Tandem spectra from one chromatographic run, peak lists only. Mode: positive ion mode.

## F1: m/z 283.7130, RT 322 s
* 115.052; 44
* 120.080; 48
* 129.102; 91
* 183.077; 126
* 191.084; 65
* 192.093; 345
* 193.097; 53
* 203.085; 143
* 204.093; 36
* 205.101; 171
* 220.088; 1000
* 221.092; 198
* 235.112; 113
* 236.124; 40

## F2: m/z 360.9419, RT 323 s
* 102.066; 410
* 111.072; 69
* 124.080; 303
* 129.102; 45
* 133.085; 1000
* 142.085; 79
* 146.093; 139
* 155.099; 275
* 177.112; 371
* 199.125; 81
* 213.159; 49
* 221.139; 84
* 354.943; 46
* 360.946; 195

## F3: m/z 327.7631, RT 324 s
* 95.085; 137
* 100.111; 1000
* 114.091; 417
* 132.065; 188
* 142.086; 335
* 150.129; 165
* 185.165; 191
* 196.133; 179
* 202.191; 197
* 213.159; 203
* 220.168; 174
* 227.175; 424
* 283.718; 165
* 326.244; 528

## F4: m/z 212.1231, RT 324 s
* 95.059; 455
* 98.059; 1000
* 103.053; 925
* 110.059; 417
* 114.090; 909
* 138.126; 979
* 143.073; 433
* 144.080; 422
* 152.106; 460
* 154.072; 444
* 155.077; 385
* 180.080; 369
* 183.150; 481
* 197.106; 732

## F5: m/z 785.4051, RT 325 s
* 111.042; 48
* 126.052; 51
* 131.068; 49
* 133.084; 109
* 311.268; 39
* 478.864; 92
* 482.684; 40
* 533.923; 62
* 534.412; 74
* 552.664; 42
* 562.931; 42
* 618.926; 46
* 654.455; 49
* 785.411; 1000

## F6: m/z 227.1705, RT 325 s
* 103.053; 1000
* 105.044; 98
* 110.070; 99
* 115.055; 288
* 118.063; 87
* 120.080; 89
* 125.073; 93
* 131.048; 153
* 145.930; 113
* 166.077; 413
* 167.081; 129
* 168.044; 105
* 181.100; 244
* 193.100; 362

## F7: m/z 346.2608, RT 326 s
* 100.111; 1000
* 112.086; 495
* 114.090; 381
* 128.106; 751
* 142.086; 486
* 156.101; 672
* 185.165; 145
* 210.149; 127
* 213.160; 144
* 224.164; 94
* 225.170; 322
* 227.175; 252
* 234.183; 136
* 340.259; 360

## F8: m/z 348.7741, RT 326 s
* 95.059; 98
* 100.111; 1000
* 112.086; 509
* 114.090; 446
* 128.106; 803
* 142.086; 542
* 156.101; 673
* 185.165; 146
* 210.149; 129
* 213.160; 145
* 225.171; 324
* 227.175; 265
* 234.183; 132
* 340.259; 350

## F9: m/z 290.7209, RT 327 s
* 95.084; 120
* 100.111; 263
* 103.020; 293
* 110.070; 165
* 114.090; 56
* 120.047; 199
* 126.053; 56
* 129.101; 86
* 144.044; 142
* 188.110; 1000
* 189.114; 201
* 190.108; 53
* 211.144; 104
* 216.106; 111

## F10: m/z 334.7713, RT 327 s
* 100.111; 1000
* 112.086; 127
* 114.090; 347
* 128.106; 218
* 142.086; 385
* 156.101; 176
* 185.165; 101
* 202.191; 239
* 210.149; 126
* 213.159; 127
* 227.175; 172
* 234.183; 260
* 290.725; 143
* 326.243; 116

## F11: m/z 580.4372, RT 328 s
* 100.111; 956
* 114.091; 320
* 128.107; 531
* 142.086; 557
* 156.101; 619
* 210.148; 640
* 227.173; 737
* 241.191; 404
* 326.243; 390
* 340.260; 1000
* 346.268; 390
* 354.274; 447
* 467.360; 382
* 580.443; 443

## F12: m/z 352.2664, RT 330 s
* 100.111; 477
* 114.090; 1000
* 115.094; 90
* 128.106; 424
* 141.113; 46
* 142.086; 471
* 143.089; 45
* 156.101; 152
* 185.165; 68
* 213.160; 69
* 227.181; 59
* 244.213; 211
* 245.215; 36
* 340.260; 56

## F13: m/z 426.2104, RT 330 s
* 99.043; 226
* 100.050; 103
* 100.111; 135
* 111.043; 241
* 122.064; 224
* 133.085; 1000
* 144.077; 182
* 155.070; 150
* 166.091; 125
* 175.097; 117
* 177.112; 252
* 219.122; 116
* 405.960; 113
* 409.282; 144

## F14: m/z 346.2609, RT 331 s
* 100.111; 1000
* 112.086; 587
* 114.090; 692
* 128.106; 597
* 142.086; 864
* 156.101; 583
* 199.180; 155
* 210.149; 161
* 213.159; 147
* 225.171; 255
* 227.175; 389
* 234.183; 121
* 239.186; 128
* 340.259; 383

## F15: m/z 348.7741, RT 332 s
* 100.111; 1000
* 112.086; 516
* 114.090; 681
* 128.106; 598
* 142.086; 826
* 156.101; 534
* 185.165; 108
* 199.180; 152
* 210.149; 159
* 213.159; 132
* 225.171; 218
* 227.175; 370
* 239.186; 127
* 340.259; 347

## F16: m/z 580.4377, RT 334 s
* 100.111; 629
* 114.091; 192
* 129.102; 1000
* 133.086; 685
* 144.045; 177
* 210.149; 344
* 213.158; 189
* 227.175; 192
* 257.197; 179
* 340.261; 306
* 349.181; 227
* 405.963; 227
* 559.407; 182
* 572.410; 184

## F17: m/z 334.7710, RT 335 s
* 100.111; 1000
* 101.114; 66
* 114.090; 235
* 128.107; 130
* 142.086; 213
* 156.102; 110
* 157.137; 130
* 185.164; 80
* 210.149; 137
* 213.160; 96
* 216.208; 182
* 227.176; 306
* 234.184; 67
* 290.725; 110

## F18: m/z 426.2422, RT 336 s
* 100.111; 319
* 128.107; 169
* 129.102; 503
* 133.086; 211
* 156.101; 198
* 188.103; 171
* 395.956; 420
* 396.292; 185
* 399.955; 198
* 405.960; 1000
* 406.294; 323
* 411.961; 164
* 412.302; 193
* 424.300; 210

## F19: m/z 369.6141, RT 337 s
* 100.111; 227
* 114.091; 288
* 129.101; 1000
* 142.086; 670
* 156.102; 244
* 213.160; 234
* 257.198; 274
* 286.224; 302
* 288.069; 233
* 294.892; 341
* 326.243; 263
* 340.259; 306
* 363.948; 793
* 364.280; 292

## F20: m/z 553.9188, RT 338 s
* 129.102; 34
* 288.070; 1000
* 289.073; 125
* 290.066; 87
* 364.947; 71
* 365.280; 52
* 553.923; 333

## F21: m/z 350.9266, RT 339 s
* 100.111; 1000
* 112.086; 470
* 114.090; 140
* 128.106; 435
* 142.086; 319
* 156.101; 681
* 199.180; 175
* 224.164; 107
* 225.171; 363
* 227.175; 224
* 241.191; 391
* 269.186; 88
* 297.733; 215
* 340.259; 97

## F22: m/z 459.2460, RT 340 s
* 114.091; 302
* 133.085; 100
* 142.086; 1000
* 143.088; 98
* 185.165; 186
* 213.159; 265
* 227.175; 213
* 255.169; 140
* 326.244; 671
* 327.246; 152
* 340.259; 177
* 364.944; 159
* 365.280; 94
* 449.325; 94

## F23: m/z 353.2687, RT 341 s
* 100.111; 1000
* 101.114; 64
* 112.086; 333
* 114.090; 176
* 128.106; 621
* 142.086; 219
* 156.101; 568
* 199.180; 102
* 224.164; 109
* 225.170; 122
* 227.175; 164
* 239.187; 99
* 241.191; 140
* 340.259; 144

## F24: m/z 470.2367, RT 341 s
* 99.043; 127
* 100.111; 309
* 112.086; 222
* 122.064; 145
* 133.085; 533
* 156.101; 212
* 177.112; 205
* 225.170; 146
* 297.734; 155
* 340.259; 178
* 353.273; 1000
* 353.775; 459
* 354.274; 184
* 355.787; 237

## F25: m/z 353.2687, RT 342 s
* 100.111; 1000
* 112.086; 375
* 114.090; 193
* 128.106; 600
* 142.086; 231
* 156.101; 592
* 199.181; 99
* 224.164; 113
* 225.170; 92
* 227.175; 173
* 234.183; 76
* 239.187; 158
* 241.191; 129
* 340.259; 188

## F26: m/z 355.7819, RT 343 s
* 100.111; 1000
* 112.086; 365
* 114.090; 212
* 128.106; 619
* 142.086; 245
* 156.101; 579
* 199.180; 102
* 224.164; 109
* 227.175; 170
* 234.183; 79
* 239.186; 156
* 241.191; 120
* 340.259; 182
* 354.275; 203

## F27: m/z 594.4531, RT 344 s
* 100.111; 300
* 112.086; 205
* 114.090; 200
* 129.102; 381
* 133.085; 1000
* 142.086; 462
* 156.101; 197
* 177.114; 221
* 245.186; 262
* 309.179; 365
* 326.242; 182
* 354.275; 177
* 369.953; 245
* 388.791; 178

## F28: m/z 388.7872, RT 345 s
* 112.086; 343
* 114.090; 478
* 142.086; 1000
* 185.165; 168
* 196.133; 196
* 213.160; 253
* 220.167; 293
* 225.171; 256
* 227.175; 153
* 255.170; 164
* 276.710; 350
* 326.244; 654
* 333.252; 241
* 340.259; 183

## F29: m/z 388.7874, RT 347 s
* 112.086; 339
* 114.090; 442
* 142.086; 1000
* 185.165; 176
* 196.133; 184
* 213.160; 245
* 220.168; 310
* 225.171; 277
* 227.175; 175
* 255.170; 166
* 276.710; 407
* 326.244; 684
* 333.252; 287
* 340.259; 201

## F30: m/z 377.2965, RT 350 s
* 100.111; 943
* 114.090; 732
* 128.106; 680
* 129.102; 892
* 142.086; 1000
* 156.101; 745
* 185.165; 474
* 213.159; 385
* 220.167; 437
* 227.176; 387
* 276.710; 510
* 286.224; 442
* 326.243; 487
* 340.259; 401

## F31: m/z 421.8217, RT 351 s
* 129.102; 298
* 312.290; 80
* 390.289; 82
* 391.956; 106
* 396.293; 467
* 396.963; 125
* 400.294; 207
* 400.961; 83
* 401.960; 205
* 402.294; 95
* 406.297; 1000
* 406.965; 281
* 407.300; 92
* 412.301; 213

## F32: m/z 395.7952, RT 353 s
* 100.111; 815
* 112.086; 536
* 114.090; 465
* 128.106; 233
* 142.086; 1000
* 156.101; 393
* 185.165; 217
* 213.160; 309
* 220.168; 224
* 225.171; 420
* 227.175; 447
* 283.717; 539
* 326.244; 545
* 340.259; 973

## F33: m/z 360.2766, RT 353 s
* 95.059; 44
* 100.111; 1000
* 101.114; 64
* 112.086; 255
* 128.106; 522
* 156.101; 503
* 199.180; 91
* 224.164; 125
* 227.176; 84
* 239.187; 152
* 241.191; 165
* 283.202; 43
* 304.741; 53
* 354.275; 204

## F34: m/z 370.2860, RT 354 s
* 97.100; 14
* 129.102; 127
* 257.197; 38
* 289.217; 16
* 294.279; 12
* 294.892; 59
* 295.227; 28
* 312.290; 21
* 358.946; 32
* 364.287; 241
* 364.953; 67
* 365.287; 18
* 368.267; 12
* 370.290; 1000

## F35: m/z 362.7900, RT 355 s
* 100.111; 1000
* 101.114; 65
* 112.086; 232
* 114.090; 49
* 128.106; 511
* 142.086; 48
* 156.101; 484
* 199.180; 88
* 224.164; 115
* 227.175; 87
* 239.186; 143
* 241.191; 161
* 283.202; 43
* 354.275; 192

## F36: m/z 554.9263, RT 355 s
* 129.101; 84
* 133.086; 7
* 257.197; 32
* 312.290; 22
* 370.290; 12
* 376.779; 8
* 385.292; 43
* 385.793; 16
* 513.388; 8
* 545.927; 17
* 546.422; 23
* 546.922; 9
* 551.304; 16
* 554.931; 1000

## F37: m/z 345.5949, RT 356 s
* 100.111; 1000
* 101.113; 85
* 128.106; 101
* 129.102; 252
* 156.101; 130
* 216.207; 243
* 224.165; 163
* 227.175; 141
* 241.190; 346
* 304.741; 204
* 305.242; 99
* 322.212; 90
* 327.880; 99
* 332.217; 120

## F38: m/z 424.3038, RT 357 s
* 129.102; 231
* 365.952; 297
* 370.290; 220
* 392.291; 333
* 396.293; 620
* 400.295; 227
* 401.961; 176
* 402.295; 829
* 406.298; 1000
* 406.966; 303
* 408.297; 301
* 412.302; 393
* 420.818; 515
* 421.319; 255

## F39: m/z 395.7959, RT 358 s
* 100.111; 358
* 112.086; 411
* 114.090; 506
* 128.106; 198
* 142.086; 1000
* 156.102; 306
* 185.165; 237
* 213.160; 341
* 225.171; 316
* 227.176; 369
* 283.718; 413
* 326.244; 785
* 340.260; 485
* 354.275; 172

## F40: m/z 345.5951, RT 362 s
* 95.084; 92
* 109.100; 84
* 129.102; 366
* 147.113; 89
* 305.208; 115
* 310.225; 128
* 311.209; 109
* 316.229; 582
* 316.897; 87
* 320.221; 157
* 320.714; 92
* 326.232; 1000
* 326.900; 158
* 332.236; 509

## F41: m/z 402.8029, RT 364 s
* 100.111; 1000
* 112.086; 370
* 114.090; 191
* 128.106; 294
* 142.086; 388
* 156.101; 484
* 210.149; 163
* 213.160; 160
* 225.171; 279
* 227.175; 373
* 290.725; 345
* 326.244; 160
* 340.259; 436
* 347.267; 306

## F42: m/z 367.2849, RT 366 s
* 100.111; 1000
* 101.114; 63
* 112.086; 139
* 128.106; 308
* 129.104; 33
* 156.101; 311
* 213.196; 45
* 224.164; 74
* 239.186; 86
* 241.192; 102
* 248.199; 53
* 258.229; 38
* 283.202; 30
* 311.749; 33

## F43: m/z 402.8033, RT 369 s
* 100.111; 1000
* 112.086; 530
* 114.090; 412
* 128.106; 299
* 142.086; 879
* 156.101; 521
* 213.160; 222
* 227.175; 427
* 283.718; 282
* 290.725; 240
* 326.244; 423
* 340.259; 498
* 347.267; 409
* 354.275; 298

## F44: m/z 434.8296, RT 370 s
* 129.102; 272
* 130.085; 37
* 147.112; 56
* 257.197; 79
* 275.208; 59
* 310.273; 56
* 403.301; 42
* 404.966; 63
* 405.299; 55
* 414.969; 157
* 415.303; 132
* 425.828; 167
* 426.329; 91
* 434.833; 1000

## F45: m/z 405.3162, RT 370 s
* 100.111; 1000
* 112.086; 489
* 114.090; 429
* 128.106; 299
* 142.086; 893
* 156.101; 467
* 213.160; 225
* 227.175; 429
* 239.186; 237
* 283.717; 370
* 326.244; 430
* 340.259; 476
* 347.267; 382
* 354.275; 278

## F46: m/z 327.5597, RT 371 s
* 95.084; 271
* 104.051; 90
* 109.100; 94
* 127.038; 119
* 129.101; 1000
* 232.089; 102
* 257.197; 158
* 278.095; 295
* 280.093; 105
* 283.201; 107
* 293.205; 112
* 320.896; 141
* 321.231; 151
* 323.247; 85

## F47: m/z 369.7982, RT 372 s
* 100.111; 1000
* 101.114; 73
* 120.080; 276
* 128.106; 304
* 129.103; 82
* 156.101; 272
* 159.044; 161
* 166.086; 98
* 227.174; 69
* 241.192; 74
* 258.229; 107
* 306.112; 100
* 354.275; 81
* 368.290; 69

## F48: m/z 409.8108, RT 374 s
* 100.111; 1000
* 112.086; 260
* 128.106; 303
* 142.086; 118
* 156.101; 479
* 224.164; 116
* 225.171; 230
* 227.176; 100
* 234.183; 181
* 297.733; 255
* 298.235; 94
* 340.259; 360
* 354.275; 351
* 354.777; 101

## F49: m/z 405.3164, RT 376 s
* 100.111; 1000
* 112.086; 449
* 114.090; 325
* 128.106; 342
* 142.086; 657
* 156.101; 562
* 210.149; 213
* 213.160; 228
* 227.175; 320
* 283.717; 251
* 326.244; 439
* 340.259; 420
* 347.267; 219
* 354.275; 364

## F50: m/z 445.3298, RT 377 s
* 112.086; 343
* 114.090; 375
* 142.086; 993
* 213.160; 315
* 220.167; 246
* 225.171; 349
* 227.176; 264
* 255.170; 225
* 276.710; 469
* 326.244; 1000
* 333.252; 500
* 333.753; 211
* 340.259; 483
* 389.794; 394

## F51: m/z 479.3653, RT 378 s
* 100.111; 853
* 114.090; 649
* 128.106; 1000
* 129.102; 505
* 142.085; 724
* 156.101; 930
* 185.165; 193
* 199.179; 117
* 213.160; 189
* 227.175; 182
* 256.127; 167
* 326.242; 201
* 340.259; 293
* 354.277; 112

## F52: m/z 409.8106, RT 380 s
* 100.111; 1000
* 112.086; 263
* 114.090; 157
* 128.106; 299
* 142.086; 320
* 156.101; 479
* 210.149; 119
* 227.175; 232
* 239.186; 116
* 241.191; 112
* 290.725; 164
* 297.733; 110
* 340.259; 357
* 354.275; 448

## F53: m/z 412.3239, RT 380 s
* 100.111; 1000
* 112.086; 268
* 114.090; 184
* 128.106; 359
* 142.086; 326
* 156.101; 546
* 210.149; 116
* 213.160; 129
* 227.175; 243
* 239.187; 117
* 290.725; 164
* 326.244; 139
* 340.259; 352
* 354.275; 388

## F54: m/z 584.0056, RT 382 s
* 133.085; 1000
* 177.112; 424
* 221.138; 186
* 283.175; 112
* 326.244; 83
* 327.201; 102
* 340.259; 89
* 409.816; 222
* 410.319; 89
* 415.255; 95
* 421.826; 97
* 428.833; 187
* 429.335; 85
* 584.008; 93

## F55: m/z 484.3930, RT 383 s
* 100.111; 1000
* 114.092; 195
* 128.107; 555
* 129.102; 517
* 133.085; 341
* 142.086; 187
* 144.076; 117
* 156.101; 779
* 157.104; 118
* 227.175; 112
* 326.244; 109
* 340.259; 256
* 481.925; 151
* 482.260; 154

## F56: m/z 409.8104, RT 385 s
* 100.111; 1000
* 112.086; 420
* 114.090; 280
* 128.106; 314
* 142.086; 601
* 156.101; 555
* 227.175; 391
* 234.183; 169
* 239.186; 294
* 290.725; 415
* 326.244; 213
* 340.259; 479
* 354.275; 673
* 354.777; 156

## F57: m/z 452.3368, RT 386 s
* 100.111; 391
* 112.086; 249
* 114.090; 287
* 142.086; 769
* 213.160; 232
* 225.171; 282
* 227.175; 282
* 276.709; 193
* 283.718; 233
* 326.244; 550
* 340.259; 1000
* 340.761; 169
* 354.275; 209
* 396.801; 331

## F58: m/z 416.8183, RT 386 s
* 100.111; 1000
* 101.114; 61
* 112.086; 151
* 128.106; 174
* 142.086; 110
* 156.101; 297
* 225.171; 98
* 227.175; 94
* 241.191; 143
* 304.741; 115
* 354.275; 221
* 361.283; 137
* 361.785; 67
* 368.290; 74

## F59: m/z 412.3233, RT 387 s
* 100.111; 1000
* 112.086; 338
* 114.090; 253
* 128.106; 281
* 142.086; 531
* 156.101; 452
* 227.175; 312
* 234.183; 157
* 239.186; 208
* 241.191; 142
* 290.725; 270
* 326.243; 124
* 340.259; 325
* 354.275; 577

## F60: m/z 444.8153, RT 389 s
* 100.111; 69
* 129.102; 87
* 142.086; 83
* 185.164; 143
* 213.160; 288
* 235.180; 160
* 326.244; 1000
* 327.246; 193
* 340.260; 100
* 340.762; 53
* 397.303; 50
* 441.841; 111
* 442.343; 91
* 444.819; 52

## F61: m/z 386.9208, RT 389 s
* 129.101; 1000
* 142.085; 347
* 205.100; 348
* 220.088; 839
* 235.111; 215
* 257.197; 243
* 263.106; 258
* 275.208; 204
* 281.117; 486
* 290.897; 560
* 291.231; 220
* 326.905; 265
* 348.234; 224
* 384.294; 412

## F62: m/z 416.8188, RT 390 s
* 100.111; 1000
* 112.086; 230
* 128.106; 287
* 156.101; 484
* 224.164; 128
* 227.175; 89
* 234.183; 121
* 239.187; 134
* 241.191; 102
* 297.733; 179
* 340.259; 269
* 354.275; 181
* 361.283; 216
* 361.785; 92

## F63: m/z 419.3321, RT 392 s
* 100.111; 1000
* 112.086; 212
* 128.106; 269
* 142.086; 123
* 156.101; 436
* 224.164; 105
* 227.175; 88
* 234.183; 128
* 239.186; 139
* 241.191; 101
* 297.733; 181
* 340.259; 223
* 354.275; 210
* 361.283; 178

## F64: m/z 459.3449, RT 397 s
* 100.111; 936
* 112.086; 383
* 114.091; 328
* 142.086; 926
* 156.101; 433
* 213.160; 332
* 225.171; 420
* 227.176; 434
* 283.718; 418
* 326.244; 688
* 340.259; 1000
* 347.268; 611
* 354.275; 437
* 403.809; 586

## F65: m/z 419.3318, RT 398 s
* 100.111; 1000
* 112.086; 288
* 114.091; 143
* 128.106; 413
* 142.086; 239
* 156.102; 632
* 227.175; 171
* 239.187; 217
* 241.191; 182
* 297.733; 251
* 340.259; 350
* 354.275; 248
* 361.283; 194
* 368.291; 158

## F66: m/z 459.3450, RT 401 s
* 100.111; 523
* 112.086; 239
* 114.090; 219
* 142.086; 639
* 156.102; 184
* 213.160; 185
* 227.175; 305
* 239.187; 185
* 283.718; 277
* 326.244; 416
* 340.259; 1000
* 347.268; 190
* 354.275; 246
* 403.809; 393

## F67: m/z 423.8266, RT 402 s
* 100.111; 1000
* 101.114; 67
* 112.086; 152
* 128.106; 196
* 156.102; 311
* 224.165; 91
* 227.175; 73
* 239.187; 104
* 241.191; 167
* 304.741; 154
* 354.275; 190
* 368.291; 279
* 368.792; 72
* 410.297; 79

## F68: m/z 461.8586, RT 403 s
* 100.111; 574
* 112.086; 248
* 114.090; 261
* 142.086; 715
* 156.101; 187
* 213.160; 204
* 227.175; 326
* 239.187; 192
* 283.717; 292
* 326.244; 490
* 340.259; 1000
* 354.275; 269
* 403.809; 385
* 404.311; 183

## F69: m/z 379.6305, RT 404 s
* 97.100; 149
* 129.101; 1000
* 257.198; 260
* 294.892; 279
* 295.225; 178
* 325.906; 175
* 335.911; 198
* 341.914; 200
* 364.915; 266
* 367.956; 168
* 368.288; 165
* 373.964; 766
* 374.298; 301
* 376.778; 262

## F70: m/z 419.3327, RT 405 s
* 100.111; 1000
* 112.086; 257
* 128.106; 371
* 156.101; 545
* 199.180; 97
* 224.164; 167
* 227.175; 104
* 239.187; 187
* 241.191; 267
* 283.202; 100
* 304.741; 271
* 354.275; 368
* 368.291; 297
* 382.306; 83

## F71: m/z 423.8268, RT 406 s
* 100.111; 1000
* 112.086; 200
* 128.106; 325
* 156.102; 556
* 224.164; 133
* 227.176; 85
* 239.187; 165
* 241.191; 213
* 283.202; 107
* 304.741; 222
* 340.259; 83
* 354.275; 350
* 368.291; 266
* 368.792; 86

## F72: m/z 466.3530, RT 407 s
* 100.111; 1000
* 112.086; 247
* 128.106; 239
* 142.086; 424
* 156.101; 505
* 213.160; 179
* 225.171; 292
* 227.176; 288
* 290.726; 284
* 326.244; 188
* 340.260; 709
* 354.275; 648
* 368.291; 205
* 410.817; 356

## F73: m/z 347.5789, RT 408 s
* 129.102; 538
* 275.208; 145
* 298.200; 164
* 313.206; 222
* 320.901; 785
* 321.235; 508
* 324.901; 232
* 325.234; 180
* 330.904; 1000
* 331.238; 731
* 336.907; 665
* 337.242; 408
* 342.911; 164
* 343.246; 171

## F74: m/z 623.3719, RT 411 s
* 124.080; 349
* 133.085; 790
* 142.086; 535
* 156.102; 262
* 168.107; 218
* 177.112; 446
* 199.124; 395
* 374.963; 314
* 389.228; 227
* 441.842; 234
* 448.850; 1000
* 449.351; 595
* 466.357; 247
* 502.313; 239

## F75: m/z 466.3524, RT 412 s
* 100.111; 1000
* 112.086; 329
* 142.086; 619
* 156.101; 416
* 227.175; 406
* 239.186; 275
* 283.717; 248
* 290.725; 266
* 326.244; 253
* 340.259; 845
* 347.267; 450
* 354.275; 639
* 410.817; 541
* 411.319; 267

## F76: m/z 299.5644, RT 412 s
* 95.084; 188
* 101.107; 84
* 109.100; 89
* 129.102; 1000
* 130.086; 149
* 130.104; 83
* 147.112; 170
* 257.197; 244
* 266.203; 273
* 266.705; 86
* 274.877; 82
* 275.209; 224
* 276.210; 70
* 280.881; 100

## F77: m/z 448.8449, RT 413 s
* 100.111; 276
* 128.106; 135
* 129.101; 208
* 142.085; 60
* 147.113; 54
* 156.101; 210
* 213.159; 46
* 257.197; 71
* 275.208; 42
* 340.260; 94
* 354.276; 72
* 439.845; 166
* 440.344; 69
* 448.849; 1000

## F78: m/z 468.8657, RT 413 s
* 100.111; 1000
* 112.086; 289
* 114.090; 224
* 142.086; 643
* 156.101; 386
* 227.175; 386
* 239.187; 254
* 283.718; 216
* 290.725; 266
* 326.244; 232
* 340.259; 787
* 347.268; 468
* 354.275; 574
* 410.817; 427

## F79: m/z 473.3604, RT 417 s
* 100.111; 1000
* 112.086; 214
* 128.106; 220
* 142.086; 182
* 156.101; 515
* 225.170; 230
* 227.175; 136
* 297.734; 222
* 340.259; 520
* 354.275; 318
* 361.283; 292
* 382.306; 121
* 417.825; 274
* 418.326; 140

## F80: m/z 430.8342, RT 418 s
* 100.111; 1000
* 112.086; 104
* 128.106; 175
* 129.102; 89
* 156.101; 316
* 224.164; 72
* 239.186; 102
* 241.191; 72
* 248.199; 76
* 311.749; 99
* 354.275; 74
* 368.290; 215
* 375.298; 95
* 418.970; 72

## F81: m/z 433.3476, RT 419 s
* 100.111; 1000
* 101.113; 72
* 112.086; 75
* 128.107; 186
* 129.102; 109
* 156.101; 284
* 213.196; 61
* 241.191; 68
* 248.199; 62
* 311.749; 89
* 354.275; 88
* 368.291; 175
* 375.298; 73
* 433.352; 82

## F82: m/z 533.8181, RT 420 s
* 102.066; 380
* 124.080; 422
* 133.086; 593
* 144.077; 106
* 146.094; 168
* 155.099; 224
* 168.107; 128
* 177.112; 412
* 199.125; 210
* 221.138; 208
* 298.213; 1000
* 299.216; 196
* 411.296; 365
* 412.300; 115

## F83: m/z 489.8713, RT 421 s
* 100.111; 599
* 114.090; 468
* 128.107; 162
* 129.100; 151
* 133.084; 138
* 142.085; 1000
* 156.101; 305
* 185.164; 132
* 213.159; 231
* 227.176; 149
* 326.244; 472
* 340.260; 614
* 341.261; 124
* 354.275; 291

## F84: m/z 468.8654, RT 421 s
* 100.111; 1000
* 112.086; 250
* 128.106; 224
* 142.086; 317
* 156.101; 495
* 227.175; 278
* 239.187; 220
* 290.725; 277
* 297.733; 163
* 340.259; 552
* 354.275; 792
* 361.283; 151
* 368.290; 234
* 417.825; 372

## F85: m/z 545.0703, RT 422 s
* 102.066; 170
* 124.080; 214
* 133.085; 382
* 146.026; 60
* 146.093; 147
* 155.098; 176
* 177.112; 208
* 199.125; 87
* 199.143; 79
* 221.139; 119
* 312.228; 1000
* 313.231; 141
* 425.312; 505
* 426.315; 116

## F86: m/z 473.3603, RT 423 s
* 100.111; 1000
* 112.086; 251
* 128.106; 194
* 142.086; 331
* 156.101; 456
* 227.175; 242
* 239.186; 249
* 290.725; 266
* 340.259; 556
* 354.275; 860
* 354.777; 168
* 368.290; 231
* 417.825; 414
* 418.326; 201

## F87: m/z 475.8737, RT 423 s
* 100.111; 1000
* 112.086; 242
* 128.106; 208
* 142.086; 372
* 156.101; 439
* 227.175; 254
* 239.186; 230
* 290.725; 262
* 340.259; 521
* 354.275; 803
* 354.777; 141
* 368.290; 198
* 417.825; 353
* 418.326; 157

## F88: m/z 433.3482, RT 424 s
* 100.111; 1000
* 128.106; 378
* 129.102; 149
* 156.101; 503
* 199.181; 160
* 227.175; 145
* 241.191; 88
* 258.228; 84
* 283.202; 118
* 320.267; 80
* 354.275; 429
* 355.280; 90
* 385.328; 130
* 433.352; 125

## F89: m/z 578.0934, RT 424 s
* 102.066; 387
* 124.080; 537
* 133.085; 1000
* 146.093; 295
* 155.098; 469
* 166.090; 68
* 168.107; 238
* 177.112; 719
* 190.120; 94
* 199.125; 261
* 221.138; 365
* 243.152; 145
* 265.164; 164
* 342.239; 69

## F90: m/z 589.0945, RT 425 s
* 102.066; 458
* 124.080; 517
* 133.085; 1000
* 144.076; 89
* 146.093; 334
* 155.099; 394
* 168.106; 166
* 177.112; 726
* 199.125; 292
* 221.138; 352
* 243.151; 147
* 265.165; 156
* 586.452; 343
* 587.456; 138

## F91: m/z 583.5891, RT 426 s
* 102.066; 529
* 124.080; 526
* 133.085; 1000
* 144.076; 370
* 146.093; 301
* 155.099; 504
* 166.090; 205
* 177.112; 841
* 199.125; 239
* 221.138; 360
* 243.150; 235
* 326.243; 191
* 340.260; 208
* 581.955; 563

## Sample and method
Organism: Photorhabdus or Xenorhabdus
Instrument: impact
Study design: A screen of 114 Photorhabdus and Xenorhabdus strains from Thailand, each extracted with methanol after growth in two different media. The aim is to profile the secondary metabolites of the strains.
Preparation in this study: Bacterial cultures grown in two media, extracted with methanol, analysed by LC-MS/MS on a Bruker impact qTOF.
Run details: method: Bruker impact qTOF LC-MS/MS; material: bacterial culture extract; extract: methanol
Title: PhotoXeno Thai screen
Tags: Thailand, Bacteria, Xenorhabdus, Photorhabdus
